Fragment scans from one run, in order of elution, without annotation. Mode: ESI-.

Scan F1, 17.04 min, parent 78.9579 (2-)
(54.2133,1) (54.2266,1) (57.3934,1) (78.9580,100) (80.7077,1) (87.3039,1) (96.9761,1) (97.2706,1)

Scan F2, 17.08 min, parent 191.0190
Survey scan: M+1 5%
(57.0334,4) (78.0677,4) (78.0896,5) (85.0285,23) (87.0077,32) (111.0077,100) (121.9753,6) (121.9990,5) (122.0167,6) (129.0188,7) (191.0192,14)

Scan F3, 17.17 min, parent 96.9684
(78.0651,6) (78.0825,5) (78.0889,4) (78.9580,100) (96.9682,9)

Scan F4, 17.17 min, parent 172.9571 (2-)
(76.9689,6) (78.0645,8) (78.0728,5) (78.0837,6) (111.0076,7) (121.9693,9) (121.9855,5) (121.9969,8) (122.0182,6) (154.9466,100) (172.9572,15)

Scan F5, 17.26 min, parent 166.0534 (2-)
(78.0529,6) (78.0580,4) (78.0635,12) (78.0691,4) (78.0709,3) (78.0751,11) (78.0837,12) (78.0893,13) (78.0980,8) (79.9563,50) (109.7377,6) (109.7460,6) (109.7556,4) (117.1602,4) (121.9513,6) (121.9635,6) (121.9734,17) (121.9948,24) (122.0129,11) (122.0399,5) (128.0052,3) (166.0536,100)

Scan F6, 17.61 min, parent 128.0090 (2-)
(78.0573,28) (78.0663,94) (78.0707,20) (78.0752,53) (78.0806,31) (78.0868,70) (78.0925,36) (78.0975,33) (78.1037,25) (94.0386,20) (109.7979,41) (121.9548,29) (121.9717,100) (121.9818,29) (121.9899,39) (122.0004,84) (122.0091,67) (122.0112,71) (122.0232,46) (122.0322,24) (122.0452,26) (128.0097,59)

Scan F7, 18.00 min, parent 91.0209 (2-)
(59.9662,14) (74.9897,75) (75.9610,7) (78.0558,5) (78.0654,10) (78.0755,7) (78.0888,10) (91.0208,10) (93.0003,100)

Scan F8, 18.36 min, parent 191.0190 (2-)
(57.0335,5) (78.0565,5) (78.0645,12) (78.0700,6) (78.0780,14) (78.0891,19) (78.0995,6) (85.0284,20) (87.0078,29) (111.0077,100) (121.9510,6) (121.9768,12) (121.9919,12) (122.0027,10) (122.0133,7) (122.0241,9) (122.0432,4) (129.0186,8) (191.0195,19)

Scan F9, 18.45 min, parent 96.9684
(78.0563,4) (78.0647,8) (78.0794,5) (78.0837,8) (78.0910,4) (78.0951,6) (78.9580,100) (96.9682,12)

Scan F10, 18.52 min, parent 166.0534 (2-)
(78.0239,4) (78.0578,4) (78.0674,15) (78.0712,6) (78.0752,8) (78.0810,16) (78.0869,6) (78.0923,13) (78.1033,6) (79.9563,60) (109.6122,5) (121.9725,14) (121.9827,8) (122.0006,25) (122.0230,15) (122.0443,5) (127.8381,5) (127.8483,4) (137.6490,4) (149.4234,4) (166.0535,100) (181.1942,5)

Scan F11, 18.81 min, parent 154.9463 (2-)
(78.0564,2) (78.0621,2) (78.0664,6) (78.0723,2) (78.0766,5) (78.0818,3) (78.0854,4) (78.0897,7) (78.0969,3) (109.6000,2) (109.6085,2) (121.9506,2) (121.9700,4) (121.9811,6) (121.9910,3) (122.0006,12) (122.0155,2) (122.0253,3) (122.0405,2) (127.8483,2) (154.9467,100) (172.9572,12)

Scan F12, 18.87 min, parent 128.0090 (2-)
(54.9925,18) (73.9471,15) (78.0295,18) (78.0583,35) (78.0704,90) (78.0816,72) (78.0877,79) (78.0966,49) (78.1053,33) (96.4139,15) (97.2515,15) (106.2694,17) (109.5622,26) (121.9528,22) (121.9606,29) (121.9850,64) (121.9972,73) (122.0091,100) (122.0265,84) (122.0370,44) (122.0770,16) (128.0094,82)

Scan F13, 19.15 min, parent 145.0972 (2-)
(55.7757,6) (78.0565,11) (78.0678,31) (78.0729,11) (78.0799,27) (78.0848,11) (78.0892,21) (78.0945,13) (78.1034,11) (93.0647,6) (93.7498,6) (121.9536,7) (121.9755,32) (121.9989,44) (122.0092,20) (122.0177,13) (122.0278,16) (122.0457,10) (145.0973,100)

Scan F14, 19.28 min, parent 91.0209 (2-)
(59.9662,13) (74.9897,71) (75.9611,5) (78.0669,11) (78.0799,7) (78.0898,11) (91.0210,11) (93.0003,100)

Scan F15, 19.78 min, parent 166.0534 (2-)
(78.0568,4) (78.0656,10) (78.0717,8) (78.0794,17) (78.0849,3) (78.0865,4) (78.0921,13) (78.0965,7) (78.1033,6) (79.9564,54) (94.9871,4) (109.5717,4) (109.5876,5) (113.5407,3) (121.9619,4) (121.9764,17) (121.9948,17) (122.0055,6) (122.0181,13) (127.8050,4) (127.8148,4) (166.0535,100)

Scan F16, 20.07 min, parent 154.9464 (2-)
(78.0516,2) (78.0565,2) (78.0619,7) (78.0665,2) (78.0719,6) (78.0845,8) (78.0929,2) (78.0973,3) (78.1057,2) (109.5824,2) (109.5912,2) (121.9412,2) (121.9602,3) (121.9712,5) (121.9790,4) (121.9894,10) (122.0055,3) (122.0161,3) (122.0311,2) (127.8232,2) (154.9466,100) (172.9577,12)

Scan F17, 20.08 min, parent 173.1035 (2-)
(78.0492,5) (78.0539,6) (78.0608,9) (78.0661,6) (78.0731,12) (78.0787,5) (78.0831,8) (78.0885,14) (78.0973,7) (93.7959,6) (109.3880,4) (109.3954,6) (121.9473,7) (121.9698,18) (121.9952,21) (122.0144,18) (127.5911,7) (127.6012,4) (131.0816,100) (173.1045,8)

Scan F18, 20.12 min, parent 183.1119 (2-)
(78.0515,5) (78.0670,8) (78.0721,4) (78.0771,11) (78.0814,4) (78.0848,8) (78.0903,6) (78.0977,5) (93.7916,4) (109.5971,5) (121.9478,5) (121.9676,10) (121.9787,5) (121.9880,10) (121.9990,11) (122.0135,13) (122.0238,5) (122.0378,4) (138.0925,100) (165.0882,6) (183.1122,8)

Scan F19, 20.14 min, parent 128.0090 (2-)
(78.0375,12) (78.0580,18) (78.0621,38) (78.0680,36) (78.0735,44) (78.0792,34) (78.0871,71) (78.0964,22) (78.1012,20) (78.1203,13) (88.6752,13) (95.0446,14) (109.6484,24) (121.9623,18) (121.9713,67) (121.9839,17) (121.9933,100) (122.0031,19) (122.0104,29) (122.0205,31) (122.0375,24) (128.0094,39)

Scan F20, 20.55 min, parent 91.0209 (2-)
(59.9661,15) (74.9897,71) (75.9611,5) (78.0556,5) (78.0653,10) (78.0751,7) (78.0808,5) (78.0880,10) (78.0959,4) (78.1006,5) (91.0208,8) (93.0003,100)

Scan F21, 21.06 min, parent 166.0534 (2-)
(78.0535,5) (78.0668,11) (78.0746,11) (78.0796,6) (78.0853,14) (78.0965,4) (79.9563,57) (80.9640,4) (109.6217,3) (109.6333,4) (109.6476,3) (109.6559,3) (121.9498,4) (121.9644,7) (121.9755,13) (121.9908,17) (122.0011,6) (122.0114,15) (122.0331,3) (127.9042,4) (166.0536,100) (181.2760,4)

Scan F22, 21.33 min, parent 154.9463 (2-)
(59.4804,1) (76.9688,3) (78.0689,6) (78.0746,2) (78.0793,5) (78.0844,4) (78.0877,4) (78.0928,2) (78.1010,2) (94.9921,1) (109.6091,1) (109.6177,2) (121.9541,2) (121.9752,7) (121.9960,8) (122.0068,4) (122.0225,5) (122.0311,2) (127.8406,2) (127.8507,1) (154.9466,100) (172.9576,8)

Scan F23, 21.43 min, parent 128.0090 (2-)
(78.0389,16) (78.0535,30) (78.0614,25) (78.0665,84) (78.0744,42) (78.0810,64) (78.0854,28) (78.0909,62) (78.1004,28) (78.1230,15) (94.5231,16) (94.9402,15) (109.5189,20) (109.5270,24) (121.9475,24) (121.9637,27) (121.9728,95) (121.9883,50) (121.9994,100) (122.0200,83) (122.0621,16) (128.0093,59)

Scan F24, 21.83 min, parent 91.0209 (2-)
(59.9662,12) (74.9897,76) (75.9610,6) (78.0646,5) (78.0702,5) (78.0758,5) (78.0813,5) (78.0899,10) (91.0212,8) (93.0003,100)

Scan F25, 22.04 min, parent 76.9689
(59.9663,5) (76.9690,100)

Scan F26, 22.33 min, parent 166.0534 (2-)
(78.0444,3) (78.0589,4) (78.0681,14) (78.0765,6) (78.0820,8) (78.0879,8) (78.0936,8) (78.0998,5) (78.1044,4) (79.9563,57) (98.8532,3) (109.6138,4) (109.6232,3) (121.9550,6) (121.9718,10) (121.9832,7) (121.9992,19) (122.0212,14) (122.0448,4) (127.8509,3) (127.8620,3) (166.0536,100)

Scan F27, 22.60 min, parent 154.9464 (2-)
(76.9693,1) (78.0380,1) (78.0591,2) (78.0668,3) (78.0763,1) (78.0801,6) (78.0903,5) (78.1054,1) (78.1169,1) (93.7913,1) (94.8845,1) (109.4528,1) (121.9551,2) (121.9804,4) (121.9949,4) (122.0062,4) (122.0159,2) (122.0258,4) (122.0456,2) (127.6687,2) (154.9466,100) (172.9573,11)

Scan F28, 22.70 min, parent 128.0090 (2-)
(77.9478,14) (78.0216,14) (78.0647,15) (78.0693,69) (78.0745,22) (78.0814,75) (78.0895,48) (78.0947,43) (78.0992,23) (78.1035,27) (94.8995,14) (109.4018,18) (109.4243,22) (109.4340,24) (121.9570,15) (121.9780,60) (122.0001,100) (122.0174,48) (122.0282,51) (122.0360,16) (122.0446,18) (128.0090,54)

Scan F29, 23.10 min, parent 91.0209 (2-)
(59.9662,14) (74.9897,75) (75.9609,5) (78.0704,9) (78.0817,11) (78.0957,6) (91.0208,6) (93.0003,100)

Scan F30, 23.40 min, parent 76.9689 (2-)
(59.9662,5) (76.9690,100) (94.9796,45)

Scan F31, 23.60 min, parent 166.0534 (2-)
(78.0594,6) (78.0643,4) (78.0704,14) (78.0820,14) (78.0903,7) (78.0957,8) (78.0994,7) (78.1041,6) (79.9563,49) (93.7998,3) (109.4387,4) (109.4605,5) (109.4691,3) (121.9618,5) (121.9734,4) (121.9845,13) (122.0064,17) (122.0146,4) (122.0230,11) (122.0391,6) (122.0492,4) (166.0536,100)

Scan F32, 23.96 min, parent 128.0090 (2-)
(50.0929,13) (78.0408,14) (78.0647,19) (78.0692,17) (78.0764,56) (78.0812,15) (78.0828,20) (78.0875,61) (78.0963,60) (78.1015,31) (78.1100,30) (109.6391,14) (109.6472,13) (120.4671,13) (121.9875,68) (122.0088,100) (122.0192,42) (122.0264,30) (122.0368,41) (122.0529,16) (125.5547,13) (128.0091,52)

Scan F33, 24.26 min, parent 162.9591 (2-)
(56.9947,94) (78.0691,17) (78.0730,24) (78.0796,35) (78.0889,47) (78.0960,28) (78.1017,18) (109.5559,14) (109.5640,14) (121.9632,15) (121.9748,17) (121.9828,19) (121.9951,36) (122.0115,71) (122.0277,17) (122.0384,23) (122.9665,100) (140.9768,17) (162.9589,18) (166.9566,29) (181.1126,14) (184.9667,16)

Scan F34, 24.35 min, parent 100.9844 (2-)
(52.4943,22) (56.9946,100) (57.9556,21) (59.4055,21) (60.9918,29) (73.2183,27) (78.0411,27) (78.0523,31) (78.0629,38) (78.0729,72) (78.0781,33) (78.0885,97) (78.0959,73) (78.1014,46) (78.1086,52) (93.7966,32) (109.3701,34) (109.3776,52)

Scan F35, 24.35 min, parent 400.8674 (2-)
(56.9947,28) (59.9841,9) (78.0665,6) (78.0741,23) (78.0793,9) (78.0870,27) (78.0983,24) (78.1027,7) (78.1083,9) (109.2827,8) (109.2914,9) (121.9850,20) (121.9957,8) (122.0109,38) (122.0325,24) (180.6653,6) (188.9388,25) (215.5470,7) (294.9034,45) (312.9144,13) (354.1172,6) (400.8680,100)

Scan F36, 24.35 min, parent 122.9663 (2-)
(54.5833,18) (56.9945,28) (57.4034,18) (59.9841,34) (78.0531,25) (78.0616,34) (78.0697,45) (78.0741,100) (78.0822,44) (78.0880,87) (78.0932,45) (78.0982,95) (78.1079,39) (79.7092,18) (87.3112,19) (93.7943,24) (99.8102,19) (106.4066,19) (109.2982,27) (109.3058,30) (116.5578,21) (127.4933,36)

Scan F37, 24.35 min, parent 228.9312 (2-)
(56.9948,14) (59.9842,13) (78.0621,6) (78.0705,10) (78.0763,6) (78.0844,12) (78.0968,12) (78.1079,6) (109.1886,5) (121.9622,4) (121.9789,7) (121.9902,7) (122.0068,20) (122.0283,13) (122.0514,5) (127.3535,4) (162.9595,5) (188.9389,100) (206.9498,25) (213.7921,6) (228.9316,9)

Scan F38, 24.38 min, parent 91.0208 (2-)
(59.9662,15) (74.9897,73) (75.9609,5) (78.0746,9) (78.0859,9) (78.0989,8) (91.0212,10) (93.0003,100)

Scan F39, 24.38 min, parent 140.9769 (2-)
(63.0555,16) (71.4583,16) (71.6307,18) (78.0417,19) (78.0499,20) (78.0626,38) (78.0750,88) (78.0818,38) (78.0875,74) (78.0965,100) (78.1068,36) (109.6130,41) (109.6525,16) (121.9239,20) (121.9642,29) (121.9888,82) (122.0019,63) (122.0133,88) (122.0319,90) (122.0506,25) (127.8556,21) (151.7357,19)

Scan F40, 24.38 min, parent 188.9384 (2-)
(56.9946,28) (59.9841,27) (78.0611,13) (78.0740,34) (78.0785,13) (78.0860,33) (78.0966,33) (78.1018,12) (78.1072,11) (109.3651,14) (109.3727,10) (121.9819,29) (121.9929,15) (122.0070,49) (122.0176,14) (122.0270,26) (122.0376,16) (122.0562,10) (127.5648,14) (180.7914,10) (188.9390,100) (206.9490,24)

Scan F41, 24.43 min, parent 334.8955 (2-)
(56.9947,35) (59.9841,9) (78.0712,5) (78.0764,8) (78.0830,10) (78.0891,9) (78.0982,13) (78.1074,5) (110.0447,5) (121.9615,5) (121.9844,12) (122.0086,22) (122.0189,4) (122.0269,10) (122.0381,5) (188.9390,31) (206.9495,5) (212.8878,5) (212.9109,6) (294.9039,100) (312.9145,23) (334.8961,94)

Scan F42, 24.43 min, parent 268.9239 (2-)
(56.9947,28) (59.9841,8) (78.0715,7) (78.0814,5) (78.0896,7) (78.0938,5) (121.9801,6) (121.9985,5) (122.0101,6) (122.0156,6) (122.0234,4) (162.9597,4) (188.9389,67) (206.9494,16) (228.9317,100) (268.9240,9) (272.9218,4)

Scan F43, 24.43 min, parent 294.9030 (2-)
(56.9947,25) (59.9842,19) (78.0707,9) (78.0830,9) (78.0906,6) (78.0964,6) (121.9777,8) (121.9885,5) (122.0001,9) (122.0170,6) (122.0286,10) (162.9596,5) (188.9389,100) (206.9500,23) (294.9041,47) (312.9131,14)

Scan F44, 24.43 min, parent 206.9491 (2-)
(59.9594,18) (73.1226,16) (78.0381,16) (78.0597,34) (78.0718,83) (78.0767,30) (78.0837,86) (78.0896,16) (78.0950,86) (78.1048,20) (87.0268,16) (109.4651,28) (121.9328,24) (121.9595,27) (121.9842,83) (122.0086,100) (122.0172,25) (122.0278,91) (122.0470,21) (180.9384,21) (188.9384,25) (216.0156,22)

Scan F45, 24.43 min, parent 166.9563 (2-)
(78.0577,15) (78.0621,20) (78.0700,26) (78.0755,60) (78.0828,32) (78.0881,25) (78.0935,27) (78.0985,42) (78.1029,26) (78.1084,25) (79.9559,17) (94.7023,17) (109.2496,27) (121.9580,16) (121.9823,45) (121.9932,20) (121.9989,32) (122.0077,100) (122.0280,71) (127.4295,29) (158.8858,13) (180.5942,21)

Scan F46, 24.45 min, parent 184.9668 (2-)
(78.0596,24) (78.0704,37) (78.0756,33) (78.0818,41) (78.0869,45) (78.0957,75) (78.1013,47) (78.1090,22) (93.7985,16) (103.0425,16) (109.7294,18) (109.7384,18) (121.9368,17) (121.9606,25) (121.9813,67) (122.0036,100) (122.0146,47) (122.0315,66) (122.0420,25) (127.9934,18) (128.0078,18) (181.3956,16)

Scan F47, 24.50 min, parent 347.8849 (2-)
(56.9947,28) (59.9843,13) (78.0686,9) (78.0727,9) (78.0863,19) (78.0922,19) (78.0960,13) (78.1021,11) (110.1661,7) (110.1747,9) (121.9802,7) (121.9909,14) (122.0058,21) (122.0186,23) (122.0373,11) (188.9388,100) (206.9510,19) (294.9032,61) (312.9116,18) (347.8870,10) (400.8680,58) (488.0370,13)

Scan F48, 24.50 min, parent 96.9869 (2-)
(56.1404,4) (56.9947,100) (59.5549,5) (60.9034,5) (78.0618,11) (78.0693,9) (78.0739,29) (78.0815,11) (78.0871,29) (78.0972,27) (78.1074,10) (78.1125,5) (78.9578,21) (78.9656,14) (89.5378,5) (109.8496,7) (109.8862,8) (109.8936,9)

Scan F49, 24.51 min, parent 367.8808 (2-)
(56.9947,27) (59.9843,10) (78.0743,20) (78.0836,15) (78.0910,8) (78.0956,18) (121.9849,19) (122.0028,13) (122.0139,22) (122.0265,9) (188.9389,100) (206.9493,21) (210.2928,17) (210.3169,10) (228.9302,10) (294.9036,44) (312.9143,14) (334.8961,38) (347.8849,17) (367.8820,13) (400.8680,52) (488.0276,15)

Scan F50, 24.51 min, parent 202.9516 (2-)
(56.9947,22) (78.0667,5) (78.0753,19) (78.0836,6) (78.0892,18) (78.0947,6) (78.1000,15) (78.1103,7) (109.2913,8) (121.9665,5) (121.9928,9) (122.0085,31) (122.0206,8) (122.0298,16) (122.0399,7) (122.9668,14) (127.4802,7) (162.9594,100) (188.9387,52) (206.9498,10) (214.5668,5) (220.7026,5)

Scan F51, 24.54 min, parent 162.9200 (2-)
(56.9947,91) (59.9841,5) (60.9920,7) (78.0743,4) (121.9863,5) (122.9666,100) (140.9771,24) (166.9565,19) (184.9669,7)

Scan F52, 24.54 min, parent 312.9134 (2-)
(78.0626,20) (78.0728,53) (78.0831,44) (78.0890,20) (78.0922,21) (78.0971,59) (78.1049,16) (78.1094,24) (85.9558,11) (109.8239,11) (109.8491,18) (109.8573,20) (121.9791,16) (121.9868,57) (122.0089,100) (122.0247,25) (122.0352,38) (122.0497,16) (128.1313,14) (181.6004,15) (188.9390,39) (294.9031,39)

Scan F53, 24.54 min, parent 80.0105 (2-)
(52.2597,15) (67.9902,16) (69.6592,17) (78.0646,27) (78.0737,55) (78.0792,44) (78.0889,100) (78.0959,43) (78.1013,65) (78.1084,25) (78.1332,20) (93.8039,23)

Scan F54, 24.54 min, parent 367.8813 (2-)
(56.9947,28) (59.9842,12) (78.0754,7) (78.0867,6) (78.0953,8) (121.9899,6) (122.0118,8) (122.0286,8) (162.9597,6) (188.9389,100) (206.9497,20) (209.8093,6) (209.8342,7) (228.9316,14) (294.9036,51) (312.9146,13) (334.8966,40) (347.8865,21) (367.8844,13) (400.8680,61) (506.8315,6)

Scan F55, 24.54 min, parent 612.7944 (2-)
(56.9947,23) (78.0637,7) (78.0750,13) (78.0855,15) (78.0995,14) (109.2406,6) (121.9910,12) (122.0123,19) (122.0287,5) (122.0392,7) (127.4225,5) (162.9591,8) (188.9388,100) (206.9497,21) (209.8017,11) (209.8266,10) (301.5306,7) (353.9601,6) (400.8675,46) (488.0190,8) (506.8324,29) (612.7971,33)

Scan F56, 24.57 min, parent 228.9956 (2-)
(56.9947,13) (59.9842,10) (162.9593,6) (188.9389,100) (206.9496,22)

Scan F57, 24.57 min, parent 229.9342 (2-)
(56.9947,19) (59.9843,6) (78.0639,6) (78.0754,13) (78.0872,12) (78.0919,6) (78.0959,7) (78.1012,7) (109.7926,6) (121.9921,11) (122.0142,13) (122.0313,10) (122.0418,5) (188.9391,13) (189.9423,100) (207.9533,24) (210.1017,17) (229.9354,7)

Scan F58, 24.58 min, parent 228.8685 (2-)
(56.9947,16) (59.9842,11) (162.9595,6) (188.9389,100) (206.9496,21)

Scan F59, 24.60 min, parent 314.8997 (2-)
(56.9947,25) (59.9841,13) (78.0585,6) (78.0734,14) (78.0827,14) (78.0876,6) (78.0951,17) (78.0996,7) (121.9874,11) (122.0055,24) (122.0143,8) (122.0279,15) (122.0386,7) (162.9592,9) (188.9389,100) (206.9496,25) (211.8246,7) (211.8481,7) (228.9314,37) (294.9034,22) (400.8685,55) (488.0390,9)

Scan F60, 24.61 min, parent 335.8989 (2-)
(56.9947,38) (59.9841,11) (78.0622,5) (78.0741,18) (78.0852,18) (78.0910,14) (78.0949,8) (78.1000,8) (78.1089,7) (109.7390,7) (109.7474,5) (121.9908,11) (122.0029,13) (122.0141,19) (122.0309,15) (188.9393,11) (189.9421,21) (216.2288,6) (294.9028,9) (295.9074,94) (313.9193,24) (335.8997,100)

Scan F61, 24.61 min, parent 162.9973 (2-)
(56.9947,94) (59.9842,6) (60.9921,5) (78.0733,8) (78.0845,8) (78.0924,5) (121.9806,6) (122.0016,8) (122.0129,5) (122.0288,9) (122.9666,100) (140.9773,28) (166.9569,17) (184.9677,5)

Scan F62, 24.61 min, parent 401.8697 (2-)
(56.9947,31) (59.9840,6) (78.0638,5) (78.0730,9) (78.0789,8) (78.0878,6) (78.0928,10) (78.0998,5) (121.9745,5) (121.9915,8) (122.0096,16) (122.0191,10) (122.0332,9) (122.0422,5) (188.9385,17) (189.9422,6) (211.1014,8) (294.9041,20) (295.9063,29) (312.9153,6) (313.9178,10) (401.8715,100)

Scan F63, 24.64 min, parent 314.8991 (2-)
(56.9946,24) (59.9842,12) (78.0583,5) (78.0705,13) (78.0757,5) (78.0832,13) (78.0941,14) (78.1036,5) (121.9840,14) (121.9986,5) (122.0095,10) (122.0169,9) (122.0296,13) (122.0492,5) (188.9389,100) (206.9498,24) (213.8190,6) (228.9316,40) (294.9049,18) (312.9156,7) (400.8681,55) (488.0078,9)

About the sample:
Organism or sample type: Mus musculus
Instrument: Thermo Q Exactive HF hybrid Orbitrap
Study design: Mouse pancreatic cancer cells were treated with the glutamine antagonist DON, its pro-drug DRP-104, or vehicle to study effects on cellular metabolism. The design compares treated and vehicle cells by untargeted HILIC LC-MS metabolomics.
Treatment: DON (6-diazo-5-oxo-L-norleucine)
Material: cultured cells
Run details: chromatography: HILIC; SeQuant ZIC- pHILIC (150 x 2.1mm, 5um)
Study: Targeting Pancreatic Cancer Metabolic Dependencies through Glutamine Antagonism.
Repository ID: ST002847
